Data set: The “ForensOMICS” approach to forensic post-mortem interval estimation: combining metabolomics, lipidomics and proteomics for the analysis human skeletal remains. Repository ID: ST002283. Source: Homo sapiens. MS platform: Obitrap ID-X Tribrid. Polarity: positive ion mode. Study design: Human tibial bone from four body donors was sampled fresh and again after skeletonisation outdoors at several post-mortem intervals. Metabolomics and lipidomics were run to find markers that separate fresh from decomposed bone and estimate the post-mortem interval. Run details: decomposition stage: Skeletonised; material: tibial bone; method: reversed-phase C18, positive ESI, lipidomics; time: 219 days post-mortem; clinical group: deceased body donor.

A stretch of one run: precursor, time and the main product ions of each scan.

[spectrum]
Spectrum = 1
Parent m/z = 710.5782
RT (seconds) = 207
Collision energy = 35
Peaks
665.526[0.30]
637.530[0.13]
552.441[0.40]
439.356[0.12]
421.346[0.37]
393.351[0.37]
245.187[0.82]
227.177[0.12]
199.182[0.15]
86.097[1.00]

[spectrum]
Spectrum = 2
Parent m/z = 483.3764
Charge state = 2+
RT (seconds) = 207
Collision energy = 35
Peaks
466.382[0.37]
459.280[0.17]
340.209[0.29]
284.178[0.17]
283.175[0.27]
221.138[0.19]
199.125[0.19]
177.112[0.48]
173.463[0.41]
133.086[1.00]

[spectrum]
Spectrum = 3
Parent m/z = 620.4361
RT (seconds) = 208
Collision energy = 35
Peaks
620.441[1.00]
617.519[0.08]
603.410[0.31]
363.281[0.09]
277.215[0.16]
233.189[0.14]
227.200[0.12]
177.112[0.08]
133.086[0.22]
89.059[0.28]

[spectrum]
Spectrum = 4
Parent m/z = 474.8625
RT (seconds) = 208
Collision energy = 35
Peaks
153.959[0.59]
126.094[0.58]
89.060[1.00]

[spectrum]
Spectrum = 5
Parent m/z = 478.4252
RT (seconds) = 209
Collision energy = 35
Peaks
466.708[0.28]
433.331[1.00]
388.957[0.32]
296.313[0.32]
271.108[0.29]
185.044[0.35]
171.217[0.28]
120.964[0.27]
89.060[0.37]
71.005[0.28]

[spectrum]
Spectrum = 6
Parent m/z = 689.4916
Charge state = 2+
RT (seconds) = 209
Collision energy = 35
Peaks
691.520[0.36]
663.540[0.19]
578.452[0.50]
465.368[0.22]
447.358[0.71]
419.363[0.77]
245.185[1.00]
199.180[0.16]
173.464[0.66]
173.455[0.26]

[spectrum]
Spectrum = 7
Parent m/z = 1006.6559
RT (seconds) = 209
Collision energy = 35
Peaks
711.200[0.85]
704.163[1.00]
545.092[0.93]
209.140[0.71]

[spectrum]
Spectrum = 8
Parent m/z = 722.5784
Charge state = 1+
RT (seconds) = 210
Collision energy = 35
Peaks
677.526[0.35]
649.529[0.12]
564.440[0.41]
465.372[0.15]
447.361[0.44]
419.366[0.43]
231.172[0.74]
213.161[0.12]
185.166[0.12]
86.097[1.00]

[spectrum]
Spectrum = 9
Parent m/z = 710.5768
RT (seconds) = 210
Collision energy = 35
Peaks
665.526[0.17]
552.440[0.22]
421.345[0.26]
393.351[0.28]
358.273[0.08]
245.187[0.49]
227.177[0.08]
199.182[0.14]
132.102[0.08]
86.097[1.00]

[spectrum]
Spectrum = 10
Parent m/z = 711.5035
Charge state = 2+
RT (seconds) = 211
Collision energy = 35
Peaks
713.517[1.00]
683.507[0.03]
600.433[0.18]
570.422[0.02]
487.350[0.08]
441.343[0.03]
374.267[0.02]
173.464[0.09]
173.455[0.03]
133.085[0.02]

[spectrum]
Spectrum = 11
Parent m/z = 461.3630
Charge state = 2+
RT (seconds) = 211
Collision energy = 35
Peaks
646.879[0.17]
391.403[0.16]
318.195[0.42]
221.138[0.25]
199.125[0.16]
177.111[0.44]
173.461[1.00]
147.364[0.32]
147.354[0.40]
133.085[0.55]

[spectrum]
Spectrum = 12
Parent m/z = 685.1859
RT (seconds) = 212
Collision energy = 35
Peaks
588.452[0.37]
290.796[0.42]
265.890[0.40]
133.086[0.77]
89.059[1.00]

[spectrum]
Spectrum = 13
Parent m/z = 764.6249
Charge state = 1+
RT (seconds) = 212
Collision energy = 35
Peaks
646.777[1.00]
632.702[0.87]
403.156[0.81]
381.082[0.89]
246.053[0.80]
245.186[0.84]
197.194[0.73]
190.131[0.78]
117.938[0.50]
86.096[0.72]

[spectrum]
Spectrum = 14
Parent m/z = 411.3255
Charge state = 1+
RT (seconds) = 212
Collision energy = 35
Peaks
300.247[0.32]
276.933[0.31]
229.229[0.37]
154.112[0.38]
138.954[0.33]
87.044[1.00]
69.070[0.49]
65.059[0.32]

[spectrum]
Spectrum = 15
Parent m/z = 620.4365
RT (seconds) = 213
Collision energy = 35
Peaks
620.442[1.00]
603.408[0.25]
510.032[0.12]
277.216[0.24]
233.189[0.14]
227.201[0.11]
147.080[0.13]
133.086[0.39]
89.059[0.39]
82.900[0.12]

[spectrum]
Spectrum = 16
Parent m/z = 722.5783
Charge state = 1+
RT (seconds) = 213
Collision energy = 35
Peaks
677.525[0.48]
564.440[0.38]
465.372[0.21]
461.377[0.24]
447.361[0.49]
419.366[0.36]
231.172[0.58]
217.156[0.23]
185.166[0.22]
86.097[1.00]

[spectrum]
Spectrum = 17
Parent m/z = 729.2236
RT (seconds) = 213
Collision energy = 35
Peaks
619.540[0.38]
604.620[0.39]
354.242[0.41]
225.130[0.37]
213.899[0.30]
177.113[0.36]
161.035[0.33]
133.087[1.00]
89.060[0.85]
89.057[0.31]

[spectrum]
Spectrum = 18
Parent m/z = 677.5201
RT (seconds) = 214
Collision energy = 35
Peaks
567.862[0.33]
564.441[0.33]
447.357[0.44]
419.364[0.41]
231.170[0.49]
217.155[0.31]
200.000[0.33]
150.926[0.31]
131.111[0.31]
86.096[1.00]

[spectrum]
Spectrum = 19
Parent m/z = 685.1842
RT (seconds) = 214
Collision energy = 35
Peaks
429.088[0.41]
335.392[0.40]
133.086[0.75]
89.059[1.00]
85.101[0.34]

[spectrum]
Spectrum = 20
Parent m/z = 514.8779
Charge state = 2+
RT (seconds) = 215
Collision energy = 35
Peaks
760.848[0.28]
437.316[0.58]
177.112[0.41]
173.466[0.74]
173.457[0.94]
147.377[0.27]
147.367[0.40]
147.357[0.93]
147.348[0.31]
133.085[1.00]

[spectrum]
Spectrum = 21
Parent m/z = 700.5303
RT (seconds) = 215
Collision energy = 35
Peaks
683.533[0.37]
630.895[0.22]
526.705[0.24]
177.112[0.38]
133.086[0.81]
120.073[0.22]
92.883[0.25]
89.060[1.00]

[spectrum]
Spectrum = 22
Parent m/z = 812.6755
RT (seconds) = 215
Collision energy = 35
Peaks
812.674[1.00]
759.503[0.04]
652.600[0.07]
650.981[0.04]
167.839[0.03]
157.947[0.03]
153.812[0.03]

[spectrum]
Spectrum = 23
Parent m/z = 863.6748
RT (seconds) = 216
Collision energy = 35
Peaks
863.669[1.00]
761.429[0.42]
744.031[0.33]
616.399[0.44]
543.019[0.37]
460.558[0.34]
280.350[0.35]
256.880[0.34]
173.204[0.30]
133.086[0.29]

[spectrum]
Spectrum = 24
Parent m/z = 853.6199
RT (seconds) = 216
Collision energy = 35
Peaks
639.933[0.83]
595.448[0.94]
520.162[0.77]
477.574[0.75]
356.917[1.00]
238.276[0.87]
194.795[0.77]
173.030[0.69]
154.985[0.60]
109.091[0.61]

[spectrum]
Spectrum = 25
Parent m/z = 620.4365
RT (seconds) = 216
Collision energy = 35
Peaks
620.442[1.00]
603.411[0.51]
390.409[0.25]
277.215[0.35]
233.189[0.29]
219.812[0.17]
177.112[0.23]
162.131[0.17]
133.086[0.40]
89.059[0.46]

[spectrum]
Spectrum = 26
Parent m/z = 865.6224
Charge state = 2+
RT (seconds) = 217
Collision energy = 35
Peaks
1090.833[0.03]
865.619[1.00]
693.534[0.03]
322.937[0.03]
181.285[0.02]
177.112[0.03]
173.461[0.47]
144.630[0.02]
141.333[0.02]

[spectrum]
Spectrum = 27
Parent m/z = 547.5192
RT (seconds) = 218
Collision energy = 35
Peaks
547.519[1.00]
529.508[0.09]

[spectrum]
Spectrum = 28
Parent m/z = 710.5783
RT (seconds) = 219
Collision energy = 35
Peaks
665.526[0.43]
637.530[0.22]
552.441[0.53]
453.372[0.20]
435.361[0.50]
407.367[0.48]
344.257[0.16]
231.172[1.00]
185.166[0.14]
86.097[0.91]

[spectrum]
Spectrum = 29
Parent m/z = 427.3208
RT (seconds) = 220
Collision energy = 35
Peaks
336.326[0.77]
324.322[0.44]
176.090[0.42]
171.886[0.42]
129.054[0.69]
95.085[0.69]
85.101[0.41]
72.099[0.46]
71.085[0.42]
69.070[1.00]

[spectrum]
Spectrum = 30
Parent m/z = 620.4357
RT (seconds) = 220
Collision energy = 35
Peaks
620.442[1.00]
603.409[0.32]
602.570[0.13]
494.250[0.11]
390.410[0.16]
327.742[0.12]
277.216[0.16]
227.200[0.14]
133.085[0.28]
89.059[0.22]

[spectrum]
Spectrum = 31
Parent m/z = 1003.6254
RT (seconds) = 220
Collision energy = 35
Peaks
571.481[0.83]
509.373[1.00]
406.340[0.83]
371.887[0.70]
226.794[0.70]
183.849[0.68]
117.910[0.58]
112.068[0.57]

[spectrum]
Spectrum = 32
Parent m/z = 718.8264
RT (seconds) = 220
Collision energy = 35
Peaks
640.637[0.36]
524.518[0.35]
448.124[0.34]
177.113[0.39]
169.177[0.34]
138.143[0.30]
133.086[0.67]
89.060[1.00]
89.057[0.34]

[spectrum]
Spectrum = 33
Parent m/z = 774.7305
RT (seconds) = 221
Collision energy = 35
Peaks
430.010[0.45]
242.911[0.48]
184.127[0.34]
184.073[1.00]
153.061[0.36]
133.085[0.39]
89.059[0.81]

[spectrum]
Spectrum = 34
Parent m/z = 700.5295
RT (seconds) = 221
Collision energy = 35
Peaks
522.303[0.36]
513.032[0.38]
270.824[0.37]
223.816[0.33]
187.778[0.34]
133.086[0.80]
121.982[0.31]
121.028[0.31]
97.101[0.38]
89.060[1.00]

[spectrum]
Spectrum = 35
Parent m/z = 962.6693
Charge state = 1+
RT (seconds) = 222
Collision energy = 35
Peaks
947.680[0.42]
322.368[0.39]
287.969[0.41]
242.267[0.35]
231.250[0.36]
174.997[0.31]
168.068[0.41]
133.085[1.00]
106.987[0.24]

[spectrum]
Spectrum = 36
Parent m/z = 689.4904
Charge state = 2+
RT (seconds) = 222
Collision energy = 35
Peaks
691.532[0.38]
691.459[0.15]
578.452[0.14]
447.358[0.14]
433.379[0.17]
419.363[0.15]
245.186[0.17]
231.169[0.22]
184.073[0.40]
173.461[1.00]

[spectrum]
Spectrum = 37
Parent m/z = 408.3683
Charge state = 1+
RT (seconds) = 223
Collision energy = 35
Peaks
297.857[0.60]
164.985[0.62]
89.059[1.00]
79.054[0.52]
71.085[0.59]

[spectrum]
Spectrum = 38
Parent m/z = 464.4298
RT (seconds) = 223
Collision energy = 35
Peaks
447.762[0.41]
447.404[0.47]
198.016[0.44]
163.206[0.38]
149.023[0.68]
133.086[0.47]
97.030[0.42]
89.059[1.00]
74.096[0.66]
71.085[0.39]

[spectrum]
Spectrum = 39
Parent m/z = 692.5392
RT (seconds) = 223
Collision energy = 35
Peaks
582.285[0.41]
574.113[0.44]
545.787[0.47]
432.414[0.44]
425.253[0.45]
366.366[0.40]
255.832[0.41]
184.073[1.00]
181.926[0.44]
86.096[0.98]

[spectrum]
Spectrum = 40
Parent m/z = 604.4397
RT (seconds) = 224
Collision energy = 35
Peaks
604.438[1.00]
523.739[0.04]
477.792[0.04]
350.236[0.06]
334.240[0.05]
328.923[0.05]
318.225[0.05]
195.209[0.04]
123.095[0.04]

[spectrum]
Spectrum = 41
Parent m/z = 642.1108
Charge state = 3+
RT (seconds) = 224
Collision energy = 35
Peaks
940.193[0.21]
825.703[0.21]
573.480[0.22]
467.373[0.29]
369.228[0.24]
295.227[0.26]
241.216[0.39]
177.112[0.24]
173.468[0.28]
173.459[1.00]

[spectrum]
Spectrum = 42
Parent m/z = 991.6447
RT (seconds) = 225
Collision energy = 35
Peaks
988.786[0.06]
582.291[1.00]
564.280[0.31]
546.268[0.07]
417.212[0.14]
389.219[0.12]
318.144[0.11]
300.134[0.07]
207.112[0.16]
120.080[0.16]

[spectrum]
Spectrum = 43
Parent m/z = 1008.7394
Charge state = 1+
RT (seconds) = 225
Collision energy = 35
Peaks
923.292[0.96]
758.399[0.88]
618.711[1.00]
431.121[0.92]
364.206[0.97]
342.781[0.78]
239.945[0.81]
133.086[0.77]
130.008[0.59]

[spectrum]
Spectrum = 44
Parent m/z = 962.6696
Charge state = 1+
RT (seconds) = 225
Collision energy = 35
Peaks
735.030[0.43]
447.763[0.42]
437.039[0.45]
177.112[0.62]
133.086[1.00]
97.869[0.19]

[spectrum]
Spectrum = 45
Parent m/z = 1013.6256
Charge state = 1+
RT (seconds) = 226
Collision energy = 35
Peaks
1013.623[1.00]
866.557[0.10]
820.551[0.02]
767.489[0.05]
745.350[0.02]
723.464[0.02]
721.484[0.02]
666.443[0.03]
620.437[0.06]
519.374[0.02]

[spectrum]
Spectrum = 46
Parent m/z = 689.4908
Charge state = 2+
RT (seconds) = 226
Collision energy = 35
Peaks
691.525[0.38]
691.466[0.42]
663.536[0.13]
578.452[0.33]
461.374[0.16]
433.379[0.23]
245.185[0.16]
231.170[0.29]
184.073[0.99]
173.463[1.00]

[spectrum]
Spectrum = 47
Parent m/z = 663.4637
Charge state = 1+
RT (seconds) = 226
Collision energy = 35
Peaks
663.467[1.00]
607.393[0.04]
551.331[0.04]
495.268[0.10]
439.205[0.04]
383.142[0.02]
341.030[0.01]
327.078[0.03]
148.897[0.01]
127.154[0.01]

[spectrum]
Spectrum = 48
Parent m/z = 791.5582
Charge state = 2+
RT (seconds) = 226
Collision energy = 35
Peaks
1562.432[0.03]
1514.812[0.03]
793.549[1.00]
793.067[0.03]
720.722[0.03]
650.438[0.03]
641.880[0.03]
173.466[0.10]
173.456[0.12]
133.086[0.03]

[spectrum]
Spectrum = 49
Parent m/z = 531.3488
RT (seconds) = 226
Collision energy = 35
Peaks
531.349[1.00]
513.479[0.18]
468.357[0.13]
409.352[0.09]
385.221[0.09]
334.390[0.10]
316.004[0.10]
270.001[0.10]
154.155[0.09]
118.964[0.09]

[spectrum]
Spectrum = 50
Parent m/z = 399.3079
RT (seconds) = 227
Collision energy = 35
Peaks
399.308[1.00]
337.245[0.02]
318.843[0.02]
288.845[0.02]
274.851[0.02]
250.864[0.02]
106.070[0.01]
78.995[0.02]

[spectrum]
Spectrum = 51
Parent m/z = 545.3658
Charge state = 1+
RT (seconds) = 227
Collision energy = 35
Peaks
545.364[1.00]
527.495[0.06]
511.892[0.03]
487.360[0.05]
477.348[0.04]
477.155[0.04]
363.163[0.04]
285.758[0.04]
236.802[0.03]
120.869[0.03]

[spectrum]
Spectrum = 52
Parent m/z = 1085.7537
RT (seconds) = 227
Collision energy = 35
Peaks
1085.751[1.00]
942.734[0.04]
661.261[0.04]
407.867[0.04]
288.779[0.03]
258.834[0.03]
242.955[0.03]
241.180[0.03]
236.222[0.04]
178.861[0.03]

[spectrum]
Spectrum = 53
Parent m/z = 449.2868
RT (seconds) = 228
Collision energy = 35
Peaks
431.436[0.57]
285.299[0.49]
277.898[0.38]
210.915[0.40]
133.086[0.57]
90.976[1.00]
88.889[0.44]

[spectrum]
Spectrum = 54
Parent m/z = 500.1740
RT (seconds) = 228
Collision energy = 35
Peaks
455.362[1.00]
437.351[0.43]
427.367[0.50]
410.340[0.53]
326.045[0.37]
227.849[0.35]
182.071[0.32]
175.132[0.52]
168.083[0.35]
117.091[0.57]

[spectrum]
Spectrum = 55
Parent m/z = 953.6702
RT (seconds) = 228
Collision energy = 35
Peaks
953.672[1.00]
863.674[0.04]
807.027[0.05]
764.184[0.04]
647.253[0.04]
503.330[0.04]
411.804[0.04]
404.985[0.04]
369.223[0.04]
195.980[0.03]

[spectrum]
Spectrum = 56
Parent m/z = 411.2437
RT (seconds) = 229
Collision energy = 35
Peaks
400.108[0.39]
398.353[0.36]
329.177[1.00]
321.902[0.38]
311.167[0.62]

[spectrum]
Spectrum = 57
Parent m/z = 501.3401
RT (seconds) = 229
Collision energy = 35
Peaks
501.340[1.00]
439.928[0.04]
428.369[0.04]
334.050[0.04]
159.018[0.05]
95.085[0.04]
82.910[0.03]

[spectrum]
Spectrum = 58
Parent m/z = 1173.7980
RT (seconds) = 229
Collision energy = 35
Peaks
1173.802[1.00]
941.739[0.03]
681.416[0.03]
603.692[0.03]
500.932[0.03]
160.864[0.02]
146.835[0.03]
143.968[0.02]
115.138[0.02]

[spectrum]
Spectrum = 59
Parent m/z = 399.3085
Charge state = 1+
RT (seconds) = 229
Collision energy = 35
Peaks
399.308[1.00]
296.294[0.03]
252.081[0.02]
238.864[0.02]
152.009[0.02]
148.997[0.02]
121.847[0.02]
98.002[0.02]
84.972[0.02]

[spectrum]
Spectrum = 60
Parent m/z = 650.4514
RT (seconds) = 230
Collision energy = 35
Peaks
650.450[1.00]
587.443[0.03]
453.265[0.03]
362.758[0.03]
312.194[0.03]
306.754[0.03]
214.804[0.03]
201.087[0.03]
133.920[0.03]
89.059[0.05]

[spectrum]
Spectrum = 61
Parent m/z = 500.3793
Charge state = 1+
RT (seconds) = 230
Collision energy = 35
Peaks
487.745[0.83]
443.332[1.00]
249.269[0.69]
217.054[0.84]
174.919[0.73]
107.122[0.68]
92.126[0.77]
73.893[0.73]

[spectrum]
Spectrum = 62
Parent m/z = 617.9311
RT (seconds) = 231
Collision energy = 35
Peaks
578.960[0.78]
494.900[0.75]
350.394[0.79]
343.330[0.76]
277.900[0.83]
275.273[0.78]
97.100[0.98]
96.072[0.76]
89.059[1.00]
80.114[0.73]

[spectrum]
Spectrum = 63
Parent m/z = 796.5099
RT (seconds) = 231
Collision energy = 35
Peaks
737.470[0.43]
678.914[0.33]
642.284[0.30]
613.479[0.68]
427.266[0.31]
416.729[0.35]
398.207[0.29]
368.990[0.29]
307.753[0.28]
227.200[1.00]

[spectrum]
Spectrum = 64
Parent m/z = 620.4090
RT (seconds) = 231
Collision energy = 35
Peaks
603.409[0.37]
445.354[0.34]
277.216[0.49]
209.116[0.28]
133.086[0.83]
89.059[1.00]
79.029[0.27]
76.937[0.27]

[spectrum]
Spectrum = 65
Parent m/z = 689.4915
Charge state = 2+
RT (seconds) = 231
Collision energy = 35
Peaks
691.583[0.15]
691.517[0.47]
691.464[0.42]
631.410[0.12]
609.251[0.09]
577.412[0.09]
567.885[0.11]
231.170[0.12]
184.073[0.11]
173.460[1.00]

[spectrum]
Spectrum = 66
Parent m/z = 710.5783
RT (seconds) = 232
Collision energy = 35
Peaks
665.526[0.59]
637.530[0.21]
566.456[0.67]
449.377[0.57]
421.382[0.51]
330.241[0.17]
217.156[1.00]
213.161[0.19]
185.166[0.15]
86.097[0.81]

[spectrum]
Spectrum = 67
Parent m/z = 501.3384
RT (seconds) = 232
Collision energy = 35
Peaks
501.340[1.00]
461.848[0.06]
456.372[0.05]
443.335[0.07]
433.281[0.06]
173.070[0.06]
111.106[0.06]
88.075[0.07]

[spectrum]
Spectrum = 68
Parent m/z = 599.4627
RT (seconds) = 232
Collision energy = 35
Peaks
599.463[0.88]
529.366[1.00]
518.491[0.07]
484.798[0.06]
479.743[0.07]
245.747[0.06]
89.059[0.10]

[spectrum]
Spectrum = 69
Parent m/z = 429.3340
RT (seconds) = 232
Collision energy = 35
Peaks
411.361[1.00]
217.002[0.65]
165.091[0.91]
102.888[0.60]
95.085[0.52]

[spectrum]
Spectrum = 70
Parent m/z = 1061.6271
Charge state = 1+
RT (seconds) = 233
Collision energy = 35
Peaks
1061.627[1.00]
914.558[0.11]
868.551[0.04]
815.490[0.06]
769.486[0.03]
668.439[0.06]
604.270[0.02]
567.376[0.03]
547.216[0.02]
400.163[0.02]

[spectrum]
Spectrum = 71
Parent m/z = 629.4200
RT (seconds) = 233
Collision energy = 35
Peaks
629.417[0.06]
415.254[0.03]
349.180[1.00]
308.866[0.03]
241.215[0.04]
165.090[0.03]
133.085[0.05]
98.984[0.07]
89.059[0.11]
87.044[0.03]

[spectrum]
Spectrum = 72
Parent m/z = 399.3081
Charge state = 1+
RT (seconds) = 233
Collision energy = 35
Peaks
399.308[1.00]
372.365[0.04]
337.980[0.04]
199.183[0.03]
79.895[0.03]
77.897[0.03]

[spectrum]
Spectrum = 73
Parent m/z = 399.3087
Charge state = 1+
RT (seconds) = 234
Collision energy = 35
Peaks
316.047[0.87]
232.974[0.88]
221.084[1.00]
207.954[0.89]
144.939[0.82]
118.998[0.79]
117.924[0.88]

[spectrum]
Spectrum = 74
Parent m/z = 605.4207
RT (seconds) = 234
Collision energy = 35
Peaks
605.422[1.00]
545.503[0.03]
542.416[0.03]
192.057[0.03]
177.222[0.02]
169.014[0.02]

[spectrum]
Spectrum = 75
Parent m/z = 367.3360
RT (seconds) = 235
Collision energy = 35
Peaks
367.336[1.00]
159.117[0.38]
145.101[0.48]
133.101[0.17]
109.101[0.30]
105.909[0.19]
105.070[0.29]
95.085[0.34]
81.070[0.29]
67.054[0.24]

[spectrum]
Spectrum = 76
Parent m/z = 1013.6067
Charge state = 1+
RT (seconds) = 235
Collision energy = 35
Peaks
1013.606[1.00]
942.569[0.17]
896.564[0.08]
829.485[0.11]
783.480[0.08]
682.418[0.08]
681.434[0.01]
636.412[0.06]
519.355[0.04]
501.345[0.01]

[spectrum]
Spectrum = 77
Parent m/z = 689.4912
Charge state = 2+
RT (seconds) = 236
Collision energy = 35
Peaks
691.527[1.00]
663.539[0.22]
592.468[0.64]
475.389[0.82]
447.394[0.76]
330.238[0.24]
217.154[0.95]
173.460[0.94]
147.358[0.37]
133.086[0.21]

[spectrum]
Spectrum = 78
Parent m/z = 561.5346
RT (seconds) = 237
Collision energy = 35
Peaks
561.534[1.00]
543.524[0.09]
173.459[0.02]

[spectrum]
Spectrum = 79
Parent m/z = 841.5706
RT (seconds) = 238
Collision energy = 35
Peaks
841.576[1.00]
781.413[0.47]
609.966[0.57]
607.356[0.48]
403.410[0.49]
227.199[0.53]
212.042[0.40]
196.066[0.40]
167.204[0.42]
149.867[0.36]

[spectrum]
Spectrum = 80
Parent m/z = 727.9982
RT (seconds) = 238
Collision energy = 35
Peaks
702.846[0.34]
667.489[0.37]
388.385[0.41]
377.061[0.37]
343.289[0.34]
219.154[0.38]
200.244[0.40]
182.956[0.38]
133.086[0.32]
89.060[1.00]

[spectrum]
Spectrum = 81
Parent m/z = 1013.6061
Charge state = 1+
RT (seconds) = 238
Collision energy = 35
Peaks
1013.606[1.00]
942.568[0.17]
896.563[0.09]
829.485[0.11]
783.480[0.07]
682.417[0.06]
681.433[0.01]
636.412[0.05]
519.355[0.05]
501.344[0.01]

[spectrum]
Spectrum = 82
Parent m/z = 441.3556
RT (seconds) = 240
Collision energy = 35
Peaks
441.354[1.00]
257.051[0.12]
219.954[0.13]
177.111[0.14]
165.096[0.12]
150.102[0.12]
140.080[0.12]
89.059[0.28]

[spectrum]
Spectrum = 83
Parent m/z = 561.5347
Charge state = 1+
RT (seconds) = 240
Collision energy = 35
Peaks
561.534[1.00]
543.524[0.07]

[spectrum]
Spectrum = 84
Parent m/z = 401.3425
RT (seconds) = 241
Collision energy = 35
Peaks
401.346[1.00]
376.429[0.74]
213.193[0.72]
201.945[0.75]
151.954[0.78]

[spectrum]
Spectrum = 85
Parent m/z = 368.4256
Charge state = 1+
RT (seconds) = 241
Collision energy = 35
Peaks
368.425[1.00]
300.834[0.01]
226.888[0.01]
214.014[0.01]
164.920[0.02]
163.053[0.01]
146.880[0.01]
85.101[0.01]

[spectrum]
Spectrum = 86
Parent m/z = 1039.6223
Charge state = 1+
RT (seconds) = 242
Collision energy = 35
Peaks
1039.622[1.00]
968.585[0.13]
922.581[0.06]
855.501[0.10]
809.497[0.06]
741.567[0.01]
708.435[0.04]
662.431[0.03]
545.370[0.03]
488.831[0.01]

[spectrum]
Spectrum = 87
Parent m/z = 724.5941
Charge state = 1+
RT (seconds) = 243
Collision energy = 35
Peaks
679.541[0.42]
651.546[0.16]
566.456[0.44]
467.388[0.19]
449.377[0.53]
421.382[0.56]
344.257[0.12]
231.172[0.92]
185.166[0.14]
86.097[1.00]

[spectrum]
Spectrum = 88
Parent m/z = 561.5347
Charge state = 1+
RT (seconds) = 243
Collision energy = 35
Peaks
561.534[1.00]
543.524[0.09]

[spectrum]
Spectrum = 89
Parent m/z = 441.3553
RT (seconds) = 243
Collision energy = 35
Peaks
441.354[1.00]
424.029[0.25]
222.249[0.20]
157.901[0.21]
133.086[0.48]
89.059[0.43]

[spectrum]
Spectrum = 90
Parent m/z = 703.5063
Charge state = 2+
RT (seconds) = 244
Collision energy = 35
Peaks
705.544[0.28]
677.556[0.21]
637.408[0.13]
606.483[0.32]
592.467[0.20]
475.389[0.57]
447.394[0.52]
231.170[0.96]
199.180[0.13]
173.461[1.00]

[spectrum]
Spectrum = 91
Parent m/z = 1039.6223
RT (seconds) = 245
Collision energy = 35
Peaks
1039.623[1.00]
978.083[0.04]
968.585[0.11]
922.580[0.07]
892.595[0.03]
855.500[0.08]
809.494[0.04]
217.161[0.02]
204.225[0.02]
166.811[0.02]

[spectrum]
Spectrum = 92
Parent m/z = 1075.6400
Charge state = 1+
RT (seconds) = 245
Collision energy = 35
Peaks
1075.642[1.00]
973.308[0.05]
928.576[0.14]
769.490[0.06]
668.438[0.07]
660.297[0.06]
601.667[0.05]
381.978[0.05]
206.883[0.04]

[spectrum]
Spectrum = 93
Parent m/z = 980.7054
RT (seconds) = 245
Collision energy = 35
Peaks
933.465[0.93]
849.427[0.96]
796.644[0.93]
770.805[0.93]
740.310[0.94]
559.087[1.00]
478.393[0.97]
422.129[0.95]
410.676[0.89]
189.771[0.79]

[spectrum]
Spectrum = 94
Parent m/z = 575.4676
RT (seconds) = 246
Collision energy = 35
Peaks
472.797[1.00]
466.904[0.81]
366.729[0.82]
350.114[0.72]
335.882[0.74]
216.026[0.84]
201.064[0.69]
170.203[0.72]
81.070[0.72]
75.068[0.76]

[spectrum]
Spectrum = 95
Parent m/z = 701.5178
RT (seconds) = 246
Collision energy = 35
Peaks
701.523[1.00]
671.513[0.02]
602.454[0.03]
588.438[0.22]
558.427[0.04]
542.432[0.02]
489.370[0.12]
443.364[0.03]
376.285[0.03]
265.153[0.01]

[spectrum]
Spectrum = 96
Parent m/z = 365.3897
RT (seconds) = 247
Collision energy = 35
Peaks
365.389[1.00]
331.910[0.01]
219.197[0.01]
165.211[0.01]
151.096[0.01]
71.060[0.01]

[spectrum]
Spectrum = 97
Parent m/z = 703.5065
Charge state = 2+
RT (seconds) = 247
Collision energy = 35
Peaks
705.549[0.30]
677.557[0.18]
606.484[0.21]
592.466[0.40]
493.400[0.18]
492.416[0.14]
475.389[0.82]
447.394[0.68]
231.170[1.00]
173.457[0.35]

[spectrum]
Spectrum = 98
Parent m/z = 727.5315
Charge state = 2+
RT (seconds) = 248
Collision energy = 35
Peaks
1404.716[0.02]
727.533[1.00]
682.546[0.11]
628.464[0.11]
614.450[0.12]
584.434[0.03]
569.463[0.04]
515.381[0.11]
402.297[0.03]
173.459[0.20]

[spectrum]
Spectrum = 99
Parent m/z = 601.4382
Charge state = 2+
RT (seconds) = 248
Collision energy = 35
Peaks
803.456[0.09]
392.077[0.08]
378.316[0.10]
333.062[0.09]
196.599[0.07]
173.466[0.52]
173.457[1.00]
161.943[0.07]
133.086[0.32]
118.666[0.07]

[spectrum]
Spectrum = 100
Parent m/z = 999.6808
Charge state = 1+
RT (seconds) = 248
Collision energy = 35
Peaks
999.681[1.00]
981.673[0.04]
971.685[0.02]
955.654[0.08]
937.648[0.01]
927.661[0.01]
366.211[0.01]
181.192[0.01]
111.078[0.02]
111.074[0.01]

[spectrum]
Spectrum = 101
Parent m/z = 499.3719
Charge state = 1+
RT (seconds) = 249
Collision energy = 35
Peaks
370.131[0.48]
294.878[0.65]
133.960[0.42]
89.059[1.00]
80.018[0.54]

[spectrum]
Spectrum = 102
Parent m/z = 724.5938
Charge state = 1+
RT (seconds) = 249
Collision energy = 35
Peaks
679.541[0.31]
651.546[0.15]
566.456[0.55]
467.388[0.18]
449.377[0.52]
421.382[0.57]
231.172[0.82]
213.161[0.14]
185.166[0.22]
86.097[1.00]

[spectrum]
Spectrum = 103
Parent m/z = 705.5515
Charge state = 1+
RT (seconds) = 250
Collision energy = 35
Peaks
476.396[0.36]
475.391[0.16]
448.401[0.28]
447.397[0.13]
232.175[0.19]
231.172[0.50]
199.181[0.09]
184.074[0.32]
87.100[0.13]
86.097[1.00]

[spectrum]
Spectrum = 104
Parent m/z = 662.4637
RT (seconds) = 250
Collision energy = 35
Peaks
662.464[1.00]
470.173[0.82]
289.287[0.84]
241.270[0.84]
241.005[0.80]
154.075[0.88]
128.986[0.89]
107.906[0.92]
105.023[0.90]
89.902[0.81]

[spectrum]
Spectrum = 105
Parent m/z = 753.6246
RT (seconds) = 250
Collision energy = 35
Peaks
708.568[0.55]
633.772[0.39]
359.144[0.43]
276.237[0.44]
260.160[1.00]
232.172[0.38]
231.170[0.40]
177.068[0.36]
147.076[0.56]
86.096[0.63]

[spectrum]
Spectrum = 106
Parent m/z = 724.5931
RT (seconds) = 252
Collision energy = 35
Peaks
679.542[0.38]
651.545[0.19]
566.456[0.46]
467.388[0.18]
449.377[0.45]
421.382[0.49]
344.257[0.16]
231.172[0.98]
185.166[0.19]
86.097[1.00]

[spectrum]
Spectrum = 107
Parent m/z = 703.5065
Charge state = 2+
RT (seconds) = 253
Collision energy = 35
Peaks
705.551[0.17]
677.556[0.13]
592.467[0.17]
529.500[0.17]
475.389[0.26]
451.329[0.12]
447.394[0.25]
231.170[0.46]
184.073[1.00]
173.460[0.66]

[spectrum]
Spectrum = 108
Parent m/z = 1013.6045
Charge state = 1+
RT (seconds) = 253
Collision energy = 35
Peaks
1013.605[1.00]
942.568[0.14]
896.562[0.08]
829.483[0.11]
783.479[0.08]
682.525[0.01]
682.417[0.06]
636.412[0.05]
629.820[0.01]
519.355[0.03]

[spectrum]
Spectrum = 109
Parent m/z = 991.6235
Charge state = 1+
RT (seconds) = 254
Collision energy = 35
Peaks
965.635[1.00]
790.500[0.49]
692.235[0.41]
662.442[0.46]
660.431[0.41]
643.427[0.69]
481.369[0.58]
480.368[0.64]
434.358[0.44]
159.091[0.64]

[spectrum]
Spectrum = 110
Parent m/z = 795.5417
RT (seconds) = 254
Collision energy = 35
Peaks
795.544[1.00]
549.338[0.17]
346.698[0.15]
165.081[0.13]
135.020[0.10]
88.952[0.08]

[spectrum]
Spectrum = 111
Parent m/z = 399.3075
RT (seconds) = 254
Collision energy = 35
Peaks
399.308[1.00]
383.712[0.15]
316.042[0.14]
257.775[0.14]
111.116[0.16]

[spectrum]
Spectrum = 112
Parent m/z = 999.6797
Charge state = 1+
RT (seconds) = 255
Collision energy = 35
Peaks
999.681[1.00]
955.654[0.07]
927.656[0.02]
911.628[0.02]
835.629[0.01]
724.721[0.02]
462.361[0.01]
374.368[0.01]
111.078[0.03]
111.074[0.02]

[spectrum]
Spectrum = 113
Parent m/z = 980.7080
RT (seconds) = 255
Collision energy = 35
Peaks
769.466[0.91]
673.512[0.95]
662.353[0.83]
639.263[0.81]
634.717[0.78]
402.786[0.77]
327.225[1.00]
215.888[0.92]
177.212[0.74]
160.804[0.77]

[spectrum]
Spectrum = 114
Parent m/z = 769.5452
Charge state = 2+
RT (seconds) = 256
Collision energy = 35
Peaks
1142.372[0.09]
874.879[0.10]
385.367[0.10]
364.216[0.09]
221.138[0.11]
199.125[0.10]
177.112[0.24]
173.467[0.22]
173.458[1.00]
133.085[0.36]

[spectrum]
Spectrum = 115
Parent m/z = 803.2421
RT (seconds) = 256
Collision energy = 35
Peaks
646.684[0.33]
637.393[0.36]
604.935[0.32]
391.827[0.26]
220.177[0.39]
219.174[1.00]
184.073[0.48]
148.075[0.24]
111.091[0.48]

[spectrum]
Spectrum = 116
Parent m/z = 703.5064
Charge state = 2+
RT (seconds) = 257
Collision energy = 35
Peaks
592.467[0.12]
529.503[0.10]
475.389[0.08]
451.330[0.17]
447.394[0.15]
231.170[0.17]
184.073[1.00]
173.464[0.64]
173.455[0.26]
133.085[0.13]

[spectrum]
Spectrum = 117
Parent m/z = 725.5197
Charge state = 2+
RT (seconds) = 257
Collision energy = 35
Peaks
1355.960[0.20]
1170.853[0.17]
727.536[0.24]
438.490[0.16]
350.961[0.17]
173.459[1.00]
147.369[0.17]
147.359[0.51]
147.348[0.20]
133.085[0.29]

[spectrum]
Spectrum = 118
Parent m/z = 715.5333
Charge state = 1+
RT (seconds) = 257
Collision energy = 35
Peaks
715.539[1.00]
685.528[0.05]
602.454[0.30]
572.443[0.04]
556.448[0.02]
489.370[0.14]
459.359[0.01]
443.363[0.02]
376.285[0.03]
89.060[0.01]
